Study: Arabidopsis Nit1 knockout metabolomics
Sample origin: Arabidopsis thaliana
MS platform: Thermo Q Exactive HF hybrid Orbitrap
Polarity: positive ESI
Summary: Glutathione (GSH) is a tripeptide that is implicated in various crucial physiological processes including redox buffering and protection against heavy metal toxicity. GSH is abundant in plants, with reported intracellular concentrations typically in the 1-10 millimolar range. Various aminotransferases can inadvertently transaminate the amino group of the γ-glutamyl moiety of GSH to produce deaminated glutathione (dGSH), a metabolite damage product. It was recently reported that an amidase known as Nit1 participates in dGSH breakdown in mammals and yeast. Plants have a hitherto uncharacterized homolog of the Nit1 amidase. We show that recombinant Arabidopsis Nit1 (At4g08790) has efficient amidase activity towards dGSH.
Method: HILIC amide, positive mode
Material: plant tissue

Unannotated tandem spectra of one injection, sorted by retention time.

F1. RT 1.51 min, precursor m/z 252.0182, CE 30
strong (>30%): 84.0809 160.0251 188.0200

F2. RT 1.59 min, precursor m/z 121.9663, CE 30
strong (>30%): 79.0543

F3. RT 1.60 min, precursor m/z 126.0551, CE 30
strong (>30%): 108.0446 126.0551

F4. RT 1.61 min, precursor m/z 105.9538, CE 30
strong (>30%): 64.9275
weak (<5%): 60.0447

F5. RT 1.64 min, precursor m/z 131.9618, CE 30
strong (>30%): 52.6888 75.0862 82.3233 86.0964 88.1165 102.7461 116.3042 121.7989 129.2924

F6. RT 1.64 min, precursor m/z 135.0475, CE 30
strong (>30%): 117.0369
medium (5-30%): 62.9901

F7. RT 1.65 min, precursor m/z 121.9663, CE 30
strong (>30%): 57.0261 79.0545 81.0702 82.0329 94.0481 106.0656 107.0722

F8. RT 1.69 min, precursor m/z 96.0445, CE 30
strong (>30%): 96.0444
weak (<5%): 78.0341

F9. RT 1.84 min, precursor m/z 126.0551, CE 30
strong (>30%): 126.0550
medium (5-30%): 108.0443

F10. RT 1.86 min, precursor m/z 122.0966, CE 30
strong (>30%): 122.0966
weak (<5%): 79.0542

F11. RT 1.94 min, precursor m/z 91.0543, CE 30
strong (>30%): 91.0543
medium (5-30%): 65.0389

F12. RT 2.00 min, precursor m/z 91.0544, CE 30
strong (>30%): 91.0544
medium (5-30%): 65.0388

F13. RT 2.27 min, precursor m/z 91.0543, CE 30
strong (>30%): 91.0543
medium (5-30%): 65.0388

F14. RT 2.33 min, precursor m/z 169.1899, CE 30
strong (>30%): 101.0598 169.1898
medium (5-30%): 59.0494

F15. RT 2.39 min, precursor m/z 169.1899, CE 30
strong (>30%): 101.0598 169.1898
medium (5-30%): 59.0494

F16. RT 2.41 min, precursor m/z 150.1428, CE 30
strong (>30%): 91.0692
medium (5-30%): 60.0811 150.1428

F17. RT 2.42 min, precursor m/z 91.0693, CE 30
strong (>30%): 91.0692
weak (<5%): 65.0388

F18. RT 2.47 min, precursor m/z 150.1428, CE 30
strong (>30%): 91.0693
medium (5-30%): 60.0811 150.1428

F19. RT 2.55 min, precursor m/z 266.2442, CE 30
strong (>30%): 102.1279

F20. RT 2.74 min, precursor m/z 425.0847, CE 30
strong (>30%): 425.0844
medium (5-30%): 184.0735 215.2174

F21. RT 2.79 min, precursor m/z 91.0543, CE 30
strong (>30%): 91.0543
medium (5-30%): 65.0388

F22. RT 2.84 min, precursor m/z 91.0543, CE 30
strong (>30%): 91.0544
medium (5-30%): 65.0388

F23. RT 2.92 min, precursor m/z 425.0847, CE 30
strong (>30%): 425.0849
medium (5-30%): 70.9232 184.0737 337.7348
weak (<5%): 84.9125

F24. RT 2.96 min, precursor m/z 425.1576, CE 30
strong (>30%): 425.1564
weak (<5%): 129.0397 184.0733 215.0273 385.0192

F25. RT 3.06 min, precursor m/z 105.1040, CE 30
strong (>30%): 60.0811 61.0844
medium (5-30%): 58.0653 59.0687

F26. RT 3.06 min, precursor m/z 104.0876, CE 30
strong (>30%): 60.0811
medium (5-30%): 58.0654

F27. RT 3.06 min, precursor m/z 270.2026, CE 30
strong (>30%): 104.1070

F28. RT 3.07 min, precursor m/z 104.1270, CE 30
strong (>30%): 60.0811
medium (5-30%): 58.0655

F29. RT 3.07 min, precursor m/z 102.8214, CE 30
strong (>30%): 55.7754 77.7766 82.9855

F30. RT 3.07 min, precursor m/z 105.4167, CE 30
strong (>30%): 60.0811 61.0844
medium (5-30%): 58.0655 59.0687

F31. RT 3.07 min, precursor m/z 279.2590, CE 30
strong (>30%): 104.1071 113.1635

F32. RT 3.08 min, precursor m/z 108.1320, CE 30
strong (>30%): 108.1322
medium (5-30%): 60.0811 61.0874
weak (<5%): 58.0655 59.0733

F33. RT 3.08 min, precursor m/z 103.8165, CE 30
strong (>30%): 60.0811
medium (5-30%): 58.0654

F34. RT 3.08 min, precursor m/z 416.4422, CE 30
strong (>30%): 59.0464 62.3552 73.0416 84.4413 129.8188 182.1930 300.4796

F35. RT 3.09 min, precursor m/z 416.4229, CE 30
strong (>30%): 54.5491 56.4325 91.6927 101.8142 111.6462 132.5027 179.6497 217.2606

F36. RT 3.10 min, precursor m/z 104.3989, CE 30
strong (>30%): 60.0811
medium (5-30%): 58.0655
weak (<5%): 59.0733

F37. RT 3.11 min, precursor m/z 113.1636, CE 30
strong (>30%): 113.1635
medium (5-30%): 69.1374
weak (<5%): 66.1156

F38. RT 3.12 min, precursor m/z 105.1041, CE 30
strong (>30%): 60.0811 61.0844
medium (5-30%): 58.0655 59.0688

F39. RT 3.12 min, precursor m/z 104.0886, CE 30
strong (>30%): 60.0811
medium (5-30%): 58.0655

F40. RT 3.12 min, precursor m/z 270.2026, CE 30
strong (>30%): 104.1071

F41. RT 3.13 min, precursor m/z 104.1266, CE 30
strong (>30%): 60.0811
medium (5-30%): 58.0655

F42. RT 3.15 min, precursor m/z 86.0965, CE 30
strong (>30%): 86.0965
medium (5-30%): 69.0701

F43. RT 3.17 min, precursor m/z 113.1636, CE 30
strong (>30%): 67.0543 70.0289 85.0646

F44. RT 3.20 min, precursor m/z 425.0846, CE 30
strong (>30%): 184.0734 425.0850
medium (5-30%): 165.0935 367.1380 411.2831

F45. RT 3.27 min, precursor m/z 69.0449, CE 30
strong (>30%): 69.0448

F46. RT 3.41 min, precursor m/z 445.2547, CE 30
strong (>30%): 59.0607

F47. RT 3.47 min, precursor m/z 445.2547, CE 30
strong (>30%): 59.0607

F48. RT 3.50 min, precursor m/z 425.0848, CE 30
strong (>30%): 367.1357 425.0844
medium (5-30%): 106.0144 184.0729

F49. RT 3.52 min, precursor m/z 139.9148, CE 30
strong (>30%): 112.0754 122.0433 125.0240

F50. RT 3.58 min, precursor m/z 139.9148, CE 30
strong (>30%): 75.0604 94.0654 112.0215 112.0761 125.0237

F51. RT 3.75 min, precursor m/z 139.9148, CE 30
strong (>30%): 112.0759 125.0232
medium (5-30%): 112.0471

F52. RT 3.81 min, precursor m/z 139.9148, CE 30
strong (>30%): 125.0235
medium (5-30%): 97.0285

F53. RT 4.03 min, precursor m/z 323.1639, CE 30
strong (>30%): 84.0809 164.0741 323.1635

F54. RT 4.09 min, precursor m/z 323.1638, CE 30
strong (>30%): 84.0809 164.0741 323.1638

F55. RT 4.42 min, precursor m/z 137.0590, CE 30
strong (>30%): 95.0434 120.0397

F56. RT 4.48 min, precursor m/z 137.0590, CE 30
strong (>30%): 95.0435 120.0390

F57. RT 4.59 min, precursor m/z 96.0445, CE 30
strong (>30%): 96.0444
weak (<5%): 68.0497

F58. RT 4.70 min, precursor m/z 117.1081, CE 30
strong (>30%): 89.0903
medium (5-30%): 75.0632 107.1011

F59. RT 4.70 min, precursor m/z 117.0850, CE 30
strong (>30%): 117.0851
medium (5-30%): 89.0902
weak (<5%): 75.0633 107.1006

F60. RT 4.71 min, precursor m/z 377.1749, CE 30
strong (>30%): 117.0851

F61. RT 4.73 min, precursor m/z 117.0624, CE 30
strong (>30%): 89.0901
medium (5-30%): 75.0633 107.1009

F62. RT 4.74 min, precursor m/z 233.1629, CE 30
strong (>30%): 117.0851

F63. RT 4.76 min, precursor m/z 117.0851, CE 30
strong (>30%): 117.0851
medium (5-30%): 89.0902
weak (<5%): 65.9960 75.0634 105.0083

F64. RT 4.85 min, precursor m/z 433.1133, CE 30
strong (>30%): 287.0551

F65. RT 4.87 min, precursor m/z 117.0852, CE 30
strong (>30%): 117.0852
medium (5-30%): 89.0902
weak (<5%): 72.0676 75.0632 107.1013

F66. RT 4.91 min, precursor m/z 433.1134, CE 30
strong (>30%): 287.0551

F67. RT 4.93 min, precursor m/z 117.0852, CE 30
strong (>30%): 117.0851
medium (5-30%): 89.0903
weak (<5%): 59.0492 75.0633 107.1008

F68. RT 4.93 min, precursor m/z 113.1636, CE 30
strong (>30%): 62.9347 67.0544 70.0652 95.0497 96.0445

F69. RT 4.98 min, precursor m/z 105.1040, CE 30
strong (>30%): 60.0811 61.0844
medium (5-30%): 58.0654 59.0687

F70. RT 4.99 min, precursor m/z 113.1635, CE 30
strong (>30%): 113.1636
medium (5-30%): 69.1374
weak (<5%): 66.1155

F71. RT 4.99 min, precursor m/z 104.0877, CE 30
strong (>30%): 60.0811
medium (5-30%): 58.0655

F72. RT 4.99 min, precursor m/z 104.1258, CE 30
strong (>30%): 60.0811
medium (5-30%): 58.0655

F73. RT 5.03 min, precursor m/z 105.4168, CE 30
strong (>30%): 60.0810 61.0844
medium (5-30%): 58.0655 59.0687

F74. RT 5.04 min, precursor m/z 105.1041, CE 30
strong (>30%): 60.0811 61.0844
medium (5-30%): 58.0656 59.0688

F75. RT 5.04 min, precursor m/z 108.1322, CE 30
strong (>30%): 108.1321
medium (5-30%): 60.0811 61.0873
weak (<5%): 58.0655 59.0732

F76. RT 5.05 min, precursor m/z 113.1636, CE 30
strong (>30%): 113.1636
medium (5-30%): 69.1374
weak (<5%): 66.1157

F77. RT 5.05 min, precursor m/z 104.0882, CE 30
strong (>30%): 60.0811
medium (5-30%): 58.0655

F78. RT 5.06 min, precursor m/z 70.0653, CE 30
strong (>30%): 70.0653
weak (<5%): 68.0497

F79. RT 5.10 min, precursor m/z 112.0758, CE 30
strong (>30%): 70.0653

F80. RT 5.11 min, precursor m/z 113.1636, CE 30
strong (>30%): 70.0653 71.0686
medium (5-30%): 96.0446 96.0806

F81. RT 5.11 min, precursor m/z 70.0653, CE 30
strong (>30%): 70.0652
weak (<5%): 68.0496

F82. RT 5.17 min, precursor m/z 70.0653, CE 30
strong (>30%): 70.0653
weak (<5%): 68.0497

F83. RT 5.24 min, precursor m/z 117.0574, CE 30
strong (>30%): 117.0574
medium (5-30%): 90.0465
weak (<5%): 66.0466 89.0387

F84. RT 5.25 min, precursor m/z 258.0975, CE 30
strong (>30%): 96.0444

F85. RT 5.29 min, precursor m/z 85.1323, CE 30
strong (>30%): 66.1155 68.1296 85.1322

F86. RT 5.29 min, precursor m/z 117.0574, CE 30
strong (>30%): 117.0574
medium (5-30%): 90.0466
weak (<5%): 59.0494 66.0467 89.0389

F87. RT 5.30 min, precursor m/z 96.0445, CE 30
strong (>30%): 96.0444
weak (<5%): 68.0496

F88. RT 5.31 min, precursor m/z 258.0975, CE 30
strong (>30%): 96.0445

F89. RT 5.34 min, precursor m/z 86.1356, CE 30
strong (>30%): 58.0655
medium (5-30%): 69.0334

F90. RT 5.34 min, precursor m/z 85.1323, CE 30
strong (>30%): 66.1156 68.1296 85.1323

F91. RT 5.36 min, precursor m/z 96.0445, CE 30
strong (>30%): 96.0445
weak (<5%): 68.0497

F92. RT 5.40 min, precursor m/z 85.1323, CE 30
strong (>30%): 66.1156 68.1296 85.1323

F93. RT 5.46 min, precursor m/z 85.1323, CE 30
strong (>30%): 57.0338
medium (5-30%): 55.0180 56.0498 68.0499

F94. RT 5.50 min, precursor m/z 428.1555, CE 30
strong (>30%): 88.0758

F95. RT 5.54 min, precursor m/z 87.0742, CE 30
strong (>30%): 70.0653

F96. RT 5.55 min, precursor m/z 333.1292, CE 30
strong (>30%): 59.0607

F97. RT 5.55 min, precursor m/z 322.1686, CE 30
strong (>30%): 88.0758
medium (5-30%): 189.0947 235.1002

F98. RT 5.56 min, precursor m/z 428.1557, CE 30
strong (>30%): 88.0758

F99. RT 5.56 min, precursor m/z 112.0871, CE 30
strong (>30%): 70.0653

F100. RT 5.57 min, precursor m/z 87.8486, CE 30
strong (>30%): 70.0653

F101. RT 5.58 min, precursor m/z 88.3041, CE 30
strong (>30%): 70.0653

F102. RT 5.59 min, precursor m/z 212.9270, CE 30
strong (>30%): 73.0841 88.0758 88.0892 89.0420 115.0404 141.0004 146.1699 149.0285 179.0381
medium (5-30%): 70.0651

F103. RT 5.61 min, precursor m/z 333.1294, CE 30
strong (>30%): 59.0607

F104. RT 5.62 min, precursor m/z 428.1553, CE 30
strong (>30%): 88.0758
medium (5-30%): 161.0632
weak (<5%): 179.0739

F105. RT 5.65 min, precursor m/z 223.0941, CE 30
strong (>30%): 112.0505

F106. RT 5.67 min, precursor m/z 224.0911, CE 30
strong (>30%): 112.0506 113.0544
medium (5-30%): 113.0482

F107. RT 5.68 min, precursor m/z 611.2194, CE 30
strong (>30%): 112.0506

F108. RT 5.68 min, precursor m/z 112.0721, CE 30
strong (>30%): 69.0449 95.0241
medium (5-30%): 94.0400

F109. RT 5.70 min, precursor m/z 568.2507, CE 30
strong (>30%): 112.0505

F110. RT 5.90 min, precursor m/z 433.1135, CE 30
strong (>30%): 287.0551

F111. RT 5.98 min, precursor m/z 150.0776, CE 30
strong (>30%): 150.0775
weak (<5%): 150.0484 150.0551 150.0998 150.1058

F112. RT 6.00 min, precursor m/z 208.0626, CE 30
strong (>30%): 120.0527 131.0688 148.0475 175.0403 176.0426
medium (5-30%): 119.0493 130.0653 147.0442 174.0329 191.0594

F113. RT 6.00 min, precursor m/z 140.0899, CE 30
strong (>30%): 140.0899
medium (5-30%): 97.0841
weak (<5%): 96.0445 113.0790

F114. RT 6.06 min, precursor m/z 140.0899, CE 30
strong (>30%): 140.0898
medium (5-30%): 97.0840
weak (<5%): 95.0686 113.0789

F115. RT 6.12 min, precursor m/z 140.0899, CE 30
strong (>30%): 140.0899
medium (5-30%): 97.0840
weak (<5%): 113.0793

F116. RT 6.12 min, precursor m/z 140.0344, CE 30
strong (>30%): 97.0841 113.0790
medium (5-30%): 95.0685 112.0392 140.0349

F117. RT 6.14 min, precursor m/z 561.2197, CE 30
strong (>30%): 60.0559

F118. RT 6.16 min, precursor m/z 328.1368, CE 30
strong (>30%): 60.0559
